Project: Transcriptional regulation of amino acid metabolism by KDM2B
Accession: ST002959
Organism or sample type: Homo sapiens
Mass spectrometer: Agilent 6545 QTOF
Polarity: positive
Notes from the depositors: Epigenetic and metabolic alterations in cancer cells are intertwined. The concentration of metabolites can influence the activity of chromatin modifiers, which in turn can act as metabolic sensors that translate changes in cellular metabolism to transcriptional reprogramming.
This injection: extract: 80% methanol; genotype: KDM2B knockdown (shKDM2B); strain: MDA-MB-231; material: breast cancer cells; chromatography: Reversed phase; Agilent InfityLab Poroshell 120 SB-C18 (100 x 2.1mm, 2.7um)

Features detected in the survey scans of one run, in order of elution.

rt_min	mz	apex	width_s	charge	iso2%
13.20	304.2111	2.0e5	10	-	-
13.20	332.2049	1.7e5	20	1	-
13.21	212.1830	2.5e5	8	-	-
13.21	163.1325	2.3e5	18	-	-
13.21	173.1529	2.2e5	5	-	-
13.21	239.1635	1.7e5	21	-	-
13.22	219.1585	1.5e6	6	1	-
13.22	236.1851	1.0e6	4	-	-
13.22	179.0632	9.3e5	247	-	-
13.22	713.4501	4.6e5	5	2	-
13.22	264.2163	4.5e5	5	-	-
13.22	195.1376	3.9e5	6	-	-
13.22	475.9690	3.0e5	5	3	-
13.22	442.3362	1.9e5	10	-	-
13.23	117.1022	3.9e5	38	-	-
13.23	230.1745	2.2e5	25	-	-
13.25	335.0903	5.0e5	5	1	-
13.25	167.1426	2.3e5	9	-	-
13.26	248.1846	1.4e6	4	1	-
13.26	213.1479	2.6e5	19	-	-
13.26	217.1427	2.3e5	6	-	-
13.26	331.9881	2.3e5	30	3	-
13.26	309.1801	2.2e5	4	-	-
13.26	234.1693	1.7e5	8	-	-
13.26	338.1953	1.7e5	5	-	-
13.27	259.1896	1.1e6	4	1	-
13.27	231.1582	5.8e5	5	-	-
13.27	245.1740	5.2e5	3	-	-
13.28	706.4399	6.4e5	5	2	-
13.28	343.1872	3.9e5	4	1	-
13.28	411.2704	2.1e5	5	2	-
13.29	464.3720	3.5e5	38	-	-
13.30	187.1257	1.1e6	216	1	-
13.30	159.1124	1.1e6	202	-	-
13.30	327.0075	1.0e6	8	1	84
13.30	350.1008	8.0e5	5	1	-
13.30	372.0645	4.1e5	8	1	97
13.30	331.0012	3.1e5	8	-	-
13.30	287.2207	1.8e5	13	-	-
13.32	289.2476	9.6e5	6	1	-
